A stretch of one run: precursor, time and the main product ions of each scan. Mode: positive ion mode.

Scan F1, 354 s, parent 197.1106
67.053 (11) 79.054 (10) 81.069 (12) 91.054 (33) 93.072 (25)
105.071 (58) 107.085 (67) 119.086 (23) 133.101 (100) 134.104 (15)
135.118 (14) 146.072 (9) 161.095 (20) 179.106 (27)

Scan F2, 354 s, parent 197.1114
67.056 (15) 79.054 (24) 91.054 (61) 93.070 (36) 95.048 (16)
105.069 (83) 107.084 (82) 109.099 (13) 119.084 (14) 133.102 (100)
134.103 (16) 135.112 (12) 161.098 (16) 179.111 (12)

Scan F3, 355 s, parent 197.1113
67.055 (12) 79.055 (15) 81.070 (24) 91.054 (35) 93.070 (29)
95.085 (10) 105.070 (84) 107.086 (67) 109.098 (11) 131.087 (9)
133.101 (100) 135.115 (23) 161.099 (13) 179.106 (22)

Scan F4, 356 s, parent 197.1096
79.055 (16) 91.054 (48) 93.068 (26) 95.048 (23) 105.071 (63)
107.086 (63) 109.102 (14) 119.081 (16) 121.065 (12) 131.086 (10)
133.100 (100) 135.119 (23) 161.099 (19) 179.105 (37)

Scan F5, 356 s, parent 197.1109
79.055 (28) 81.070 (25) 91.054 (83) 93.069 (36) 105.070 (67)
107.085 (100) 109.102 (12) 119.084 (16) 121.063 (19) 133.101 (93)
134.103 (14) 135.116 (29) 161.100 (20) 179.108 (28)

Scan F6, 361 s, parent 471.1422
71.049 (25) 85.028 (42) 129.054 (21) 147.065 (9) 163.039 (100)
164.040 (11) 181.051 (5) 307.072 (3) 325.098 (14)

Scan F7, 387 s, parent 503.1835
85.027 (24) 137.058 (100) 161.058 (14) 163.073 (23) 175.076 (40)
199.073 (19) 251.103 (13) 279.097 (24) 280.133 (11) 291.101 (21)
292.109 (11) 311.126 (44) 312.141 (11) 323.131 (22)

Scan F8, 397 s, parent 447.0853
271.060 (100) 272.063 (16) 287.053 (11)

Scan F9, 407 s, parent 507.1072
177.047 (5) 208.114 (5) 262.821 (4) 270.140 (5) 331.080 (100)
331.210 (5) 332.093 (14) 332.217 (4) 333.084 (5) 413.189 (4)
434.907 (10) 507.114 (4)

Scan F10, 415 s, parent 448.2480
85.065 (6) 151.116 (7) 181.124 (7) 191.115 (8) 233.159 (65)
234.159 (14) 234.233 (6) 237.044 (6) 249.149 (8) 251.164 (100)
252.172 (12) 271.060 (54) 272.082 (8) 287.066 (8)

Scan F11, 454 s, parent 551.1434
145.051 (5) 153.017 (25) 177.059 (8) 209.181 (7) 215.180 (5)
231.079 (6) 233.182 (7) 233.211 (6) 251.203 (15) 269.215 (8)
287.229 (28) 297.170 (5) 303.085 (100) 304.100 (16)

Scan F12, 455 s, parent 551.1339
145.071 (6) 153.018 (26) 177.054 (8) 179.038 (6) 233.187 (6)
251.197 (8) 251.242 (6) 269.213 (8) 287.220 (19) 301.062 (9)
303.086 (100) 304.090 (14) 305.229 (7) 416.673 (5)

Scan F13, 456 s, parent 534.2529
85.027 (6) 127.041 (7) 133.066 (8) 147.041 (9) 207.090 (6)
233.154 (49) 234.157 (11) 251.165 (100) 252.176 (12) 252.222 (9)
253.162 (5) 335.125 (6)

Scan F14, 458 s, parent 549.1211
145.043 (5) 153.018 (15) 229.163 (6) 277.151 (6) 301.066 (100)
302.087 (11) 303.085 (71) 447.014 (6) 549.116 (9)

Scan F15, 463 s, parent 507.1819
145.029 (4) 177.055 (100) 178.058 (15) 179.062 (3) 195.060 (3)
339.108 (32) 340.107 (5)

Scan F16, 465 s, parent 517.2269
71.046 (6) 81.067 (5) 105.024 (4) 127.040 (5) 153.091 (12)
177.053 (5) 177.089 (17) 181.124 (4) 233.152 (72) 234.158 (25)
235.187 (5) 251.163 (100) 252.168 (28) 412.184 (4)

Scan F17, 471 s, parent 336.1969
81.069 (35) 85.065 (19) 95.088 (13) 107.084 (11) 137.131 (100)
138.136 (12) 145.027 (11) 147.118 (11) 165.128 (19) 177.059 (26)
181.084 (12) 183.134 (13) 237.148 (19) 283.161 (12)

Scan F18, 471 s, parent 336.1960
81.071 (18) 85.064 (18) 95.085 (10) 107.084 (13) 137.131 (100)
139.073 (8) 147.120 (9) 153.087 (8) 165.127 (25) 177.055 (35)
177.093 (8) 191.141 (7) 265.143 (7) 283.150 (14)

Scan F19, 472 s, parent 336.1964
81.069 (24) 85.065 (18) 107.083 (8) 137.056 (11) 137.133 (100)
138.135 (12) 145.029 (10) 147.116 (14) 165.128 (22) 177.054 (32)
181.087 (11) 237.156 (8) 283.141 (8) 283.175 (8)

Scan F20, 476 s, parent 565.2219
145.041 (6) 147.063 (6) 152.113 (5) 177.055 (100) 178.057 (16)
195.068 (5) 207.071 (13) 265.138 (5) 321.097 (8) 339.106 (20)
340.112 (5) 398.299 (6)

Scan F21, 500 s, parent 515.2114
81.069 (17) 85.032 (6) 95.013 (9) 95.081 (7) 101.061 (49)
127.040 (5) 145.051 (4) 149.097 (67) 150.097 (7) 213.147 (4)
231.137 (21) 249.147 (100) 250.156 (17) 251.154 (4)

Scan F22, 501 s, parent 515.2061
81.072 (6) 85.030 (5) 95.014 (10) 101.059 (46) 127.036 (4)
137.134 (4) 145.054 (3) 149.096 (47) 150.102 (5) 231.137 (17)
249.148 (100) 250.152 (15)

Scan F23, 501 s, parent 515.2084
81.069 (9) 85.028 (5) 95.011 (9) 101.060 (47) 102.060 (5)
105.017 (3) 127.041 (6) 145.049 (5) 149.095 (62) 150.099 (8)
213.124 (5) 231.140 (12) 249.150 (100) 250.151 (20)

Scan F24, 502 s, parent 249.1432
67.058 (8) 79.053 (5) 81.072 (7) 83.049 (12) 91.057 (12)
93.069 (6) 95.013 (100) 101.057 (7) 115.051 (5) 121.062 (9)
121.106 (7) 143.087 (6) 151.074 (7) 152.085 (7)

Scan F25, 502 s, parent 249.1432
69.033 (6) 81.067 (9) 83.053 (10) 93.070 (10) 95.013 (100)
96.019 (7) 105.068 (11) 109.063 (6) 109.104 (6) 129.068 (11)
131.086 (8) 133.106 (7) 149.145 (7) 159.114 (7)

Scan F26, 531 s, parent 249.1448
77.038 (34) 81.030 (14) 85.065 (22) 91.054 (56) 93.070 (65)
95.013 (17) 103.056 (25) 107.049 (28) 119.049 (13) 121.064 (100)
122.068 (13) 131.050 (14) 149.059 (50) 149.130 (14)

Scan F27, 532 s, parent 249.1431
77.038 (15) 79.053 (9) 85.063 (23) 91.055 (51) 93.070 (72)
95.012 (8) 103.053 (17) 107.049 (25) 119.050 (9) 121.065 (100)
122.069 (8) 131.049 (13) 147.078 (9) 149.060 (53)

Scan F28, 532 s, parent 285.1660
81.069 (30) 85.064 (100) 91.054 (16) 93.072 (24) 95.012 (47)
95.086 (16) 107.083 (10) 111.008 (31) 121.066 (60) 131.048 (9)
137.131 (29) 147.083 (16) 149.059 (80) 165.090 (22)

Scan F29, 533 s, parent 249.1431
77.040 (7) 81.032 (9) 85.064 (22) 91.054 (56) 93.070 (49)
95.012 (7) 103.053 (14) 107.049 (19) 109.029 (10) 119.047 (12)
121.065 (100) 122.069 (6) 131.049 (15) 149.060 (46)

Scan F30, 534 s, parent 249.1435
77.039 (14) 81.033 (11) 85.063 (21) 91.055 (40) 93.070 (51)
95.012 (8) 103.054 (13) 107.050 (15) 107.086 (6) 119.048 (11)
121.064 (100) 122.068 (8) 131.048 (18) 149.061 (42)

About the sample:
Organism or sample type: Myoporum montanum
Instrument: micrOTOF-Q II
Material: leaf extract
Setting: widespread
Phylogenetic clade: ag
Study: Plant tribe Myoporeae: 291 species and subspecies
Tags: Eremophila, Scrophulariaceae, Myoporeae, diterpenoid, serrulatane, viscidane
